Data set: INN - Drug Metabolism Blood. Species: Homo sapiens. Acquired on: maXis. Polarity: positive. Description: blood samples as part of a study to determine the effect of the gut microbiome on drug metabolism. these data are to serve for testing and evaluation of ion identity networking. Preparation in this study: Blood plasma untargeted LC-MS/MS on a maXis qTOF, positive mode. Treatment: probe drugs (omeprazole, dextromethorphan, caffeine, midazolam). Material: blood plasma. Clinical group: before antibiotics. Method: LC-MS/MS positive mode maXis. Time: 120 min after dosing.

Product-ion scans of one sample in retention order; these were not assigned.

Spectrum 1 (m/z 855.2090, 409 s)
MZ	Abundance
855.206	999
355.063	123
372.104	105
445.113	73
371.110	62
223.061	56
301.057	53
300.064	51
359.028	51
356.071	50
853.247	50
503.105	48
147.063	47
299.069	45

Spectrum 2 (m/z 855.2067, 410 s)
MZ	Abundance
855.209	999
371.104	191
372.102	143
446.120	118
356.070	108
355.069	106
357.068	88
445.119	80
373.110	75
358.073	57
299.049	55
429.103	53
374.102	46
223.061	40

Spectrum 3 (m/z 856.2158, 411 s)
MZ	Abundance
856.206	999
372.104	152
300.063	147
357.074	108
283.050	96
373.090	85
446.112	78
447.118	78
355.068	76
371.098	74
295.027	73
429.210	68
854.249	68
299.074	66

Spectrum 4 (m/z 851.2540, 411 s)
MZ	Abundance
355.069	999
299.057	339
445.120	328
372.101	306
429.089	247
357.057	232
446.125	214
298.087	206
373.097	188
299.091	181
359.029	177
371.104	177
300.052	170
577.115	170

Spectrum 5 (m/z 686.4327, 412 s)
MZ	Abundance
165.062	999
311.790	999
204.984	971
243.941	971
683.430	971
216.917	942
414.034	942
645.037	942
680.178	942
683.978	942
412.040	913
630.015	913
255.143	856
519.024	799

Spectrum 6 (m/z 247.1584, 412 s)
MZ	Abundance
124.086	999
125.087	214
165.113	142
80.948	93
148.087	48
187.989	46
158.986	41
179.061	38
162.889	36
163.961	32
129.941	31
230.890	31
82.944	28
97.103	28

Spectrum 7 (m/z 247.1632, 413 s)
MZ	Abundance
124.085	999
247.164	134
80.948	122
206.138	56
125.086	51
187.100	46
174.972	45
138.979	39
143.998	37
166.101	30
225.994	19

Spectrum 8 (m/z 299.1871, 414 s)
MZ	Abundance
299.188	999
96.890	198
283.163	170
195.062	148
189.161	137
251.908	115
215.952	99

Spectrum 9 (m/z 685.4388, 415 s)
MZ	Abundance
685.438	999
590.084	77
465.864	72
683.132	72
466.856	64
390.887	61
288.976	55
367.162	55
82.939	53
309.123	53
370.807	53
636.352	52
661.005	52
227.023	50

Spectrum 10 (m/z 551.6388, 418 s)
MZ	Abundance
551.634	999
158.964	115
298.344	106
278.887	69
218.922	67
293.138	67
107.963	61
481.787	58
508.986	56
330.808	54
259.809	52
370.888	50
503.015	50
549.452	50

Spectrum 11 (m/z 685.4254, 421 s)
MZ	Abundance
206.888	999
158.984	672
456.857	672
601.565	672
658.903	672
376.271	653
232.985	615
609.773	615
229.078	596
384.955	596
618.789	596
683.612	596
648.850	576
284.815	557

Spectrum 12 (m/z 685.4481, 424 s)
MZ	Abundance
685.441	999
338.982	98
437.205	71
356.063	66
455.298	66
135.012	62
215.035	62
369.351	62
293.896	61
683.431	61
350.919	59
609.634	57
517.260	55
665.001	52

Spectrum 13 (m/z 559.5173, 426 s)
MZ	Abundance
559.521	999
557.270	133
413.112	109
442.178	101
272.968	99
496.670	91
557.418	91
107.965	85
557.499	83
294.319	77
357.149	77
460.185	77
428.086	75
132.981	67

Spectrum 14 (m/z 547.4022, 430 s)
MZ	Abundance
193.013	999
305.140	447
545.361	438
256.821	430
167.923	403
298.349	386
206.896	359
182.009	350
336.230	342
80.948	298
351.002	298
162.047	280
218.872	280
313.199	280

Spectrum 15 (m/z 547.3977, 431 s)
MZ	Abundance
545.381	999
306.142	673
298.346	558
97.042	400
462.979	389
390.071	379
216.926	368
212.840	358
233.916	358
305.142	358
138.906	337
193.012	337
307.861	337
531.407	337

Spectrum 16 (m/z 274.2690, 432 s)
MZ	Abundance
274.269	999
90.976	117
254.251	87
107.962	53

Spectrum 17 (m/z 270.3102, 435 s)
MZ	Abundance
186.220	999
83.019	418
140.061	367

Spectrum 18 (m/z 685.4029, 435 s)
MZ	Abundance
381.310	999
510.974	899
175.032	859
322.728	819
428.470	779
200.858	719
301.068	719
472.959	679
545.037	679
584.943	679
364.779	619
683.647	599
253.103	539
326.853	520

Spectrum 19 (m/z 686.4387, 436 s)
MZ	Abundance
686.440	999
402.766	480
411.750	470
623.042	411
355.087	343
259.129	333
381.285	313
569.395	313
642.931	313
387.249	304
422.990	304
214.833	294
226.957	294
431.007	284

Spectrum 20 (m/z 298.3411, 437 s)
MZ	Abundance
298.343	999
90.975	83
242.937	74
129.990	71
254.876	56

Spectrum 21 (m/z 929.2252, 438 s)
MZ	Abundance
929.226	999
356.066	366
371.095	322
372.100	229
445.117	229
757.889	219
429.089	185
373.103	150
446.122	147
503.096	137
149.045	130
355.066	127
300.060	123
528.913	123

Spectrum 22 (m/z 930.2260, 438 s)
MZ	Abundance
930.227	999
356.064	131
371.103	123
505.099	103
357.069	101
239.085	90
507.004	88
453.204	85
442.877	81
892.982	81
640.307	77
689.997	74
764.511	74
789.801	74

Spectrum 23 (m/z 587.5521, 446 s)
MZ	Abundance
587.553	999
216.925	267
226.951	166
585.451	164
326.891	141
270.001	129
404.729	126
90.977	121
468.839	121
316.913	109
115.079	106
328.985	106
529.383	103
80.945	100

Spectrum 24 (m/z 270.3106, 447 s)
MZ	Abundance
270.314	999
186.225	163
148.082	107
254.250	103
100.076	45
212.152	45
164.028	44
119.927	42
174.973	42
231.140	42
115.965	39
255.140	32
198.103	29

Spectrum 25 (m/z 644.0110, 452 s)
MZ	Abundance
644.018	999
584.913	98
292.872	86
201.091	77
272.935	75
557.102	75
617.756	70
582.740	61
250.938	59
410.144	59
467.794	59
523.715	59
264.831	52
282.862	50

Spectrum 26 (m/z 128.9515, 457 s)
MZ	Abundance
128.951	999
112.042	99
118.945	92
88.933	84
88.968	84
119.037	84
106.983	82
119.017	82
86.956	79
